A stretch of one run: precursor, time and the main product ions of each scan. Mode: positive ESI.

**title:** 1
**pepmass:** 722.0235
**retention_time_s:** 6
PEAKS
644.0093 [100%]
640.9816 [13%]
568.7095 [12%]
582.0419 [11%]
645.0073 [11%]
80.9487 [11%]
164.9212 [10%]
412.8186 [10%]
568.9181 [10%]
609.9309 [10%]
101.0019 [9%]
370.9574 [9%]
382.9333 [9%]
447.1204 [9%]
623.1595 [9%]
492.7881 [8%]
592.2200 [8%]
542.8229 [8%]
146.0268 [8%]
376.0016 [8%]
634.9813 [8%]
374.7614 [7%]
529.7579 [7%]
516.5720 [7%]
124.0946 [7%]
498.8214 [7%]
291.0333 [7%]
380.8162 [7%]

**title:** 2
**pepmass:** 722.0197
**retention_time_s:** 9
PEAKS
644.0065 [100%]
602.0249 [24%]
645.0109 [22%]
215.0744 [18%]
678.9595 [17%]
646.0145 [16%]
533.7095 [16%]
662.4481 [16%]
422.9373 [16%]
177.0511 [15%]
642.0340 [15%]
623.0405 [14%]
507.0647 [13%]
267.0074 [13%]
470.7502 [13%]
400.2533 [12%]
445.8351 [12%]
460.8821 [12%]
697.9655 [12%]
263.9110 [11%]
444.8702 [11%]
478.9156 [11%]
518.0008 [11%]
440.7789 [11%]
677.9540 [11%]
705.9759 [11%]
531.7503 [11%]
593.8709 [11%]

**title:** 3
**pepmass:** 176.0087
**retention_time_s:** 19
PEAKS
116.0047 [100%]
106.9996 [35%]
125.0104 [33%]
117.0024 [33%]
101.0027 [33%]
118.0012 [15%]
97.9920 [11%]
107.9879 [10%]
108.9948 [8%]
109.9872 [7%]
99.9877 [6%]
126.0071 [5%]
118.0232 [5%]
98.9783 [5%]
119.9189 [5%]
91.9749 [4%]
157.0099 [4%]
100.9820 [4%]
119.9974 [4%]
141.0186 [4%]
120.9546 [4%]
116.1389 [4%]
124.9732 [4%]
102.9533 [4%]
148.0010 [4%]
116.0704 [4%]
119.0166 [4%]
124.9887 [4%]

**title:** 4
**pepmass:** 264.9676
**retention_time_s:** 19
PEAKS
176.9703 [100%]
186.9534 [43%]
158.9578 [43%]
204.9645 [39%]
191.9561 [38%]
160.9496 [31%]
80.9439 [24%]
98.9561 [23%]
116.9642 [20%]
128.9506 [20%]
170.9519 [19%]
131.9498 [19%]
184.9575 [19%]
206.9659 [18%]
203.9655 [18%]
142.9475 [17%]
178.9622 [16%]
187.9490 [16%]
177.9726 [15%]
114.9316 [15%]
145.9453 [14%]
126.1337 [13%]
174.9697 [13%]
140.9479 [13%]
144.9558 [11%]
168.9590 [11%]
176.0052 [11%]
100.9521 [11%]

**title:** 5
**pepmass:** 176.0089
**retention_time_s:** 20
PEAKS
116.0047 [100%]
125.0109 [50%]
101.0029 [34%]
108.9927 [19%]
106.9994 [15%]
126.0073 [12%]
117.0015 [12%]
117.9961 [12%]
109.0097 [9%]
118.9940 [8%]
99.9897 [7%]
91.0014 [6%]
91.9750 [5%]
120.0040 [5%]
79.0214 [5%]
98.9863 [5%]
100.9812 [5%]
127.0060 [5%]
152.9955 [5%]
97.9953 [4%]
95.9520 [4%]
107.9906 [4%]
115.9698 [4%]
146.0024 [4%]
92.9710 [4%]
59.9451 [4%]
100.0752 [4%]
101.0240 [4%]

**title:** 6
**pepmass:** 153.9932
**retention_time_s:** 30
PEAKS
79.0215 [100%]
67.0438 [13%]
91.0555 [9%]
135.9515 [9%]
82.0486 [9%]
124.9953 [8%]
104.9944 [7%]
116.0017 [6%]

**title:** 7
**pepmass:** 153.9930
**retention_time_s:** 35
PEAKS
79.0210 [100%]
90.9805 [10%]
109.0084 [9%]
103.9217 [8%]
116.9135 [8%]

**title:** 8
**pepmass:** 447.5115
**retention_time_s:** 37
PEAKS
136.9740 [100%]
154.9830 [45%]
307.9944 [20%]
297.9876 [18%]
373.9642 [16%]
152.9447 [15%]
387.1713 [14%]
124.0038 [14%]
331.2213 [14%]
118.9840 [13%]
121.9502 [13%]
166.0079 [13%]
168.0041 [12%]
359.9931 [12%]
306.8566 [12%]

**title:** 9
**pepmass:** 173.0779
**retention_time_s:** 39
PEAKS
116.0030 [100%]
125.0104 [85%]
118.1290 [42%]
93.0360 [41%]
107.9875 [41%]
156.9624 [37%]
145.9371 [37%]
116.9802 [34%]
100.9320 [30%]
138.9487 [29%]
119.0903 [26%]
164.9879 [25%]
91.0544 [23%]

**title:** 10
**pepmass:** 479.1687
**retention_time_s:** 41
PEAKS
289.0606 [100%]
479.1719 [41%]
291.0585 [32%]
290.0632 [12%]
271.0522 [12%]
175.9989 [8%]
194.9369 [8%]
292.0647 [7%]
120.0816 [7%]
162.9638 [7%]
359.2546 [7%]
273.0552 [7%]
245.0702 [6%]
203.0250 [6%]
241.0350 [6%]
300.0589 [6%]
161.1032 [6%]
279.8530 [6%]
182.9882 [6%]
165.1306 [6%]
187.9697 [6%]
136.9687 [5%]
292.0075 [5%]
276.9473 [5%]
236.1405 [5%]
371.9728 [5%]
342.9110 [5%]
124.9887 [5%]

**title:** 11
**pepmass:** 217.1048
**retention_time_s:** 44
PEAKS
116.0046 [100%]
125.0094 [57%]
117.9978 [28%]
117.0001 [19%]
106.9998 [17%]
146.0056 [14%]
147.0053 [13%]
107.9972 [9%]
126.0084 [9%]
127.0052 [8%]
97.9924 [7%]
136.9966 [7%]
159.0078 [7%]
138.9985 [7%]
99.9923 [7%]
111.9861 [6%]
125.9707 [6%]
108.9979 [5%]
183.0446 [5%]
174.9831 [4%]
124.9864 [4%]
140.0011 [4%]
120.9921 [4%]
120.0010 [4%]
198.9625 [4%]
129.0054 [4%]
142.9063 [4%]
119.0924 [4%]

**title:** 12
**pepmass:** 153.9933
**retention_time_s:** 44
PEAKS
79.0200 [100%]
123.0008 [16%]
74.9847 [14%]
47.9439 [12%]
80.9396 [8%]
140.0381 [7%]
79.0609 [5%]

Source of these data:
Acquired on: maXis
Preparation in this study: 137 standards mixed equimolar at 10 uM, diluted 1:10 to 100 pM, injected in triplicate with washes; Bruker maXis, positive mode.
Run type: standard
Material: 137 standards mixture
Method: maXis, positive mode
Dose: 1uM
Project: 137 Standards maXis No Background Positive
Keywords: 137 Standards, Calibration Curve
